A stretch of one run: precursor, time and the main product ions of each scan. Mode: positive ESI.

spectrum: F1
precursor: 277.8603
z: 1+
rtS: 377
mz_array: [60.0430,119.1512,139.0735,148.0618,178.0688,179.8839,192.9398,198.1237,212.9482,216.8722]
intensity_array: [936,140,274,999,208,239,250,202,626,157]

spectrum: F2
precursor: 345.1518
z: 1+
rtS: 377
mz_array: [136.0614,251.8694,251.9129,328.3448]
intensity_array: [999,541,54,260]

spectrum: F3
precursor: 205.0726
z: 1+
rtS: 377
mz_array: [75.0470,115.0377,118.9191,118.9629,144.1003,145.8875,146.9305,146.9817,146.9970]
intensity_array: [252,382,999,72,446,113,876,73,52]

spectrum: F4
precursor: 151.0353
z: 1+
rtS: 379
mz_array: [62.9286,66.0183,67.0189,67.9442,68.9809,70.9794,78.9503,80.0481,82.0134,108.0454]
intensity_array: [84,999,162,125,911,399,193,234,355,158]

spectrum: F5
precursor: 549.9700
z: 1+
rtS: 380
mz_array: [71.8986,92.0236,136.0623,178.1031,362.7128,416.9041,418.2429,422.7786,423.9580,438.1888]
intensity_array: [220,816,999,216,187,173,533,396,170,347]

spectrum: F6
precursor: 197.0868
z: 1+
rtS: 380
mz_array: [60.9859,61.0085,93.0564,94.9631,96.9589,110.9701,117.9319,117.9564,123.0137,175.9025]
intensity_array: [999,94,751,663,313,344,756,129,979,241]

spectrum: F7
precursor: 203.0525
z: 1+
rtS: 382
mz_array: [84.9587,118.9193,118.9663,129.1414,147.0639,149.0136,177.0111]
intensity_array: [63,999,73,338,866,57,296]

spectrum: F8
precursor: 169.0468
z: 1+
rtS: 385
mz_array: [68.9305,81.9514,83.0151,89.9390,93.9758,95.9732,112.9547,120.9525,122.9670,123.0110]
intensity_array: [617,153,228,598,340,116,338,257,999,57]

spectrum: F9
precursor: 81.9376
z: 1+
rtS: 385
mz_array: [62.4548,81.9371]
intensity_array: [40,999]

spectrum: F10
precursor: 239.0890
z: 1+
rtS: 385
mz_array: [72.9365,118.9197,136.9889,138.9844,156.9948,175.9177,178.0764,192.8569,195.0390,213.8840]
intensity_array: [314,228,375,345,999,185,210,237,221,277]

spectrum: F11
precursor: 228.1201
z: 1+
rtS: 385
mz_array: [84.9582,84.9988,99.9026,107.9849,123.0158,126.9710,127.0097,170.8683,182.9346,198.1435]
intensity_array: [799,36,97,189,999,671,81,340,148,400]

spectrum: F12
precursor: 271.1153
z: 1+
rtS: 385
mz_array: [84.9596,101.0472,136.0611,141.9360,142.0844,142.1216,156.8885,156.9130,156.9435,232.8293]
intensity_array: [922,83,743,81,431,44,999,122,51,476]

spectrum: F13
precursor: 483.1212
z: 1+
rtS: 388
mz_array: [84.9571,209.0057,302.7494,323.1336,324.7565,329.2343,356.9246,365.7672,390.0862,407.7204]
intensity_array: [254,487,766,266,707,179,699,724,721,999]

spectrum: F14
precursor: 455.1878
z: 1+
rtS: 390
mz_array: [98.0341,120.9966,152.0594,281.0865,318.8323,357.0570,395.7193,397.7084,409.3461,455.1835]
intensity_array: [58,825,482,50,298,181,132,522,79,999]

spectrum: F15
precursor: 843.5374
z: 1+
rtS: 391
mz_array: [339.9124,639.4465,743.0516,790.1814,792.6522,797.5744,800.1220,805.7642,807.1605,828.5613]
intensity_array: [204,532,404,266,412,227,691,847,213,999]

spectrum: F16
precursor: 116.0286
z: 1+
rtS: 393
mz_array: [60.9854,70.0667,72.0810,72.9360,72.9855,74.9999,78.9933]
intensity_array: [999,444,873,885,389,773,230]

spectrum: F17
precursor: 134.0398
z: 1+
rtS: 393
mz_array: [64.9271,70.0662,77.0367,80.0486,86.0161,88.0129,89.1193,92.9035,104.0058,107.8438]
intensity_array: [279,386,489,705,559,999,221,815,196,83]

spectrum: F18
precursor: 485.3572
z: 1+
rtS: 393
mz_array: [84.0796,110.0931,184.1681,245.1450,364.7537,385.2654,394.7570,413.8286,422.7583,485.3572]
intensity_array: [156,177,697,233,190,259,125,448,191,999]

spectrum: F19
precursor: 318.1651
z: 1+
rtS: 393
mz_array: [161.8361,228.0241,229.8635,235.8347,237.1523,244.9003,245.8768,251.8438,270.9066,301.9013]
intensity_array: [999,95,367,373,60,196,329,362,366,701]

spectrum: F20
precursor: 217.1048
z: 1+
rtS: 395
mz_array: [83.0502,112.9879,115.9537,128.8741,142.0186,142.0403,150.9144,155.0664,172.9167,217.1058]
intensity_array: [760,999,108,194,651,175,882,325,434,981]

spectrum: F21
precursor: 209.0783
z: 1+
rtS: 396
mz_array: [60.0453,70.9585,95.0641,99.9611,99.9865,100.0071,122.9682,149.9040,152.9766,153.0025]
intensity_array: [166,580,23,622,74,44,575,999,349,48]

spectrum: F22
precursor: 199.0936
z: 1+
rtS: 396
mz_array: [62.0617,85.0659,96.9600,102.0906,108.0419,126.9462,141.1537,163.1089,181.9885,190.0034]
intensity_array: [767,123,999,442,407,201,62,236,215,152]

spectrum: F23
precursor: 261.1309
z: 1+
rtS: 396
mz_array: [84.9587,113.9029,127.9088,156.0118,156.8886,157.8745,173.9380,215.8638,219.9334,219.9951]
intensity_array: [325,172,201,779,567,158,155,559,999,104]

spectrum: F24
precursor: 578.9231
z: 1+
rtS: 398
mz_array: [136.0635,302.8071,312.9766,450.0200,475.8870,482.0823,483.3347,488.8865,495.8102,560.8983]
intensity_array: [999,113,92,125,435,744,116,202,115,150]

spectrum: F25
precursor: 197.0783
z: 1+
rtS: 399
mz_array: [84.9600,95.0844,100.9683,114.9479,117.9329,120.9514,134.9006,140.9577,152.8992,156.8654]
intensity_array: [423,324,216,277,180,819,198,999,185,195]

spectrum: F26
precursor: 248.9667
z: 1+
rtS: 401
mz_array: [79.9429,135.0276,161.8593,163.0778,198.9310,199.2102,206.0795,209.8487,212.9476,228.0088]
intensity_array: [93,999,169,297,106,84,290,344,225,292]

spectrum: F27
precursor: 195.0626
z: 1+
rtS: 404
mz_array: [85.9573,89.0591,93.0327,93.9662,95.9717,98.9540,108.9604,113.9364,114.9853,156.8661]
intensity_array: [388,521,806,680,647,430,999,822,576,808]

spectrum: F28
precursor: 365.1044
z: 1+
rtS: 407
mz_array: [241.8789,265.3051,280.8626,284.1833,285.7917,288.8713,305.0822,309.3607,318.8241,329.7549]
intensity_array: [344,999,471,221,341,352,238,210,381,373]

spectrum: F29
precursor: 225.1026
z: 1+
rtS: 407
mz_array: [94.9743,98.9387,125.0041,125.0529,135.8996,137.0825,140.8967,140.9546,163.0158,184.8854]
intensity_array: [51,180,526,49,160,417,999,74,126,495]

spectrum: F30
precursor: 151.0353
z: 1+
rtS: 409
mz_array: [66.0188,68.9817,69.0224,70.9777,72.8926,82.0119,104.9593,105.0109,110.0064,123.0125]
intensity_array: [447,999,25,188,50,192,428,24,175,114]

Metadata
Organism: Homo sapiens
Acquired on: 6540 Q-TOF LC/MS
Treatment: unstimulated control
Material: MAIT cells (CD161+ TCR Va7.2+), intracellular extract
Time: 16 h
Title: Metabolomics Workbench ST001653 - GNPS Mucosal-Associated-Invariant-T (MAIT) cells stimulated with IL-12/IL-12, anti-CD3/CD28 or both for 16 hours
Tags: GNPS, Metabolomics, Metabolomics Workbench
